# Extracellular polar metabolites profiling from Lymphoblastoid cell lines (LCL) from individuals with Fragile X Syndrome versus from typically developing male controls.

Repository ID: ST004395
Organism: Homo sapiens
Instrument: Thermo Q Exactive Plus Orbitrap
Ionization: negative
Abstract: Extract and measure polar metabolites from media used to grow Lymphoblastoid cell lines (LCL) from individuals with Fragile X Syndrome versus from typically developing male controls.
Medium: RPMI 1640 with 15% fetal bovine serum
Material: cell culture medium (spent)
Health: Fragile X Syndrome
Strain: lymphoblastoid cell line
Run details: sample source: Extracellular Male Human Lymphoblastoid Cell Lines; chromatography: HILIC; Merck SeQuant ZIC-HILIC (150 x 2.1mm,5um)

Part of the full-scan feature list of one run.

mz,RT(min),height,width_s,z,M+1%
158.081,4.24,6.1e4,29,-,-
112.003,4.24,5.9e4,12,-,-
146.024,4.24,5.8e4,42,-,-
134.054,4.24,5.3e4,13,-,-
92.928,4.24,4.9e4,26,-,-
355.073,4.24,4.6e4,25,-,-
134.060,4.26,3.7e5,19,-,-
249.063,4.26,3.5e5,14,1,10
333.092,4.26,1.3e5,30,1,25
192.048,4.26,8.4e4,29,-,-
92.049,4.26,4.7e4,12,-,-
277.018,4.28,1.9e5,10,-,-
143.915,4.28,4.5e4,23,-,-
291.098,4.29,4.3e4,26,-,-
76.003,4.31,2.7e5,19,-,-
433.017,4.31,1.3e5,16,-,-
137.046,4.31,1.1e5,19,-,-
100.998,4.31,9.3e4,14,-,-
97.003,4.31,9.1e4,27,-,-
220.083,4.31,8.6e4,6,-,-
178.072,4.31,5.8e4,25,-,-
109.003,4.31,5.3e4,7,-,-
71.012,4.31,4.9e4,7,-,-
199.081,4.31,4.5e4,22,-,-
72.992,4.31,4.3e4,7,-,-
147.055,4.33,8.1e4,30,-,-
221.104,4.33,8.0e4,17,-,-
190.081,4.33,4.7e4,7,-,-
395.066,4.33,4.5e4,59,-,-
132.039,4.36,1.0e5,30,-,-
93.044,4.36,6.9e4,17,-,-
207.088,4.36,6.2e4,30,-,-
138.019,4.36,5.6e4,22,-,-
195.067,4.36,5.6e4,13,-,-
215.057,4.36,5.4e4,10,-,-
134.046,4.36,4.5e4,14,-,-
115.919,4.36,4.3e4,6,-,-
117.020,4.38,2.4e5,30,-,-
110.974,4.38,2.4e5,13,-,-
89.013,4.38,2.1e5,17,-,-
199.073,4.38,1.5e5,32,-,-
151.061,4.38,1.3e5,45,-,-
115.014,4.38,1.1e5,17,-,-
146.046,4.38,7.7e4,14,-,-
131.070,4.38,6.4e4,30,-,-
124.014,4.38,5.4e4,7,-,-
141.029,4.38,5.3e4,14,-,-
168.077,4.38,4.3e4,7,-,-
134.054,4.40,6.9e4,11,-,-
103.998,4.40,6.0e4,17,-,-
186.066,4.40,5.1e4,9,-,-
135.944,4.40,4.8e4,6,-,-
149.071,4.40,4.5e4,20,-,-
211.073,4.43,2.1e5,22,-,-
170.046,4.43,1.1e5,30,-,-
187.073,4.43,8.4e4,30,-,-
212.057,4.43,8.2e4,20,-,-
153.066,4.43,7.5e4,17,-,-
189.089,4.43,6.6e4,16,-,-
126.030,4.43,6.1e4,13,-,-
195.033,4.43,4.5e4,16,-,-
163.070,4.43,4.3e4,6,-,-
158.071,4.45,2.5e5,29,-,-
147.030,4.45,2.0e5,29,-,-
169.051,4.45,1.8e5,29,-,-
217.108,4.45,1.6e5,33,-,-
255.100,4.45,1.6e5,16,-,-
229.084,4.45,1.3e5,16,-,-
226.073,4.45,1.3e5,16,-,-
179.057,4.45,1.3e5,17,-,-
106.036,4.45,9.9e4,33,-,-
215.093,4.45,8.8e4,16,-,-
160.070,4.45,8.7e4,17,-,-
215.068,4.45,8.7e4,9,-,-
164.065,4.45,8.0e4,19,-,-
226.109,4.45,7.7e4,20,-,-
219.088,4.45,6.8e4,45,-,-
216.052,4.45,6.3e4,11,-,-
106.048,4.45,6.1e4,30,-,-
158.126,4.45,5.7e4,16,-,-
168.040,4.45,5.5e4,12,-,-
270.111,4.45,5.3e4,7,-,-
179.093,4.45,5.2e4,6,-,-
127.014,4.45,5.2e4,17,-,-
199.081,4.45,5.0e4,9,-,-
124.059,4.45,4.8e4,9,-,-
256.094,4.45,4.8e4,20,-,-
273.111,4.45,4.3e4,7,-,-
408.106,4.46,1.0e5,27,-,-
322.077,4.48,1.4e5,23,-,-
422.003,4.48,8.2e4,20,1,24
123.044,4.48,5.3e4,7,-,-
137.054,4.48,5.3e4,16,-,-
122.024,4.48,4.6e4,7,-,-
390.029,4.50,1.4e5,26,-,-
352.106,4.50,8.7e4,23,-,-
373.084,4.52,2.4e5,37,-,-
407.037,4.52,8.5e4,27,-,-
219.100,4.52,5.1e4,13,-,-
170.996,4.52,4.9e4,7,-,-
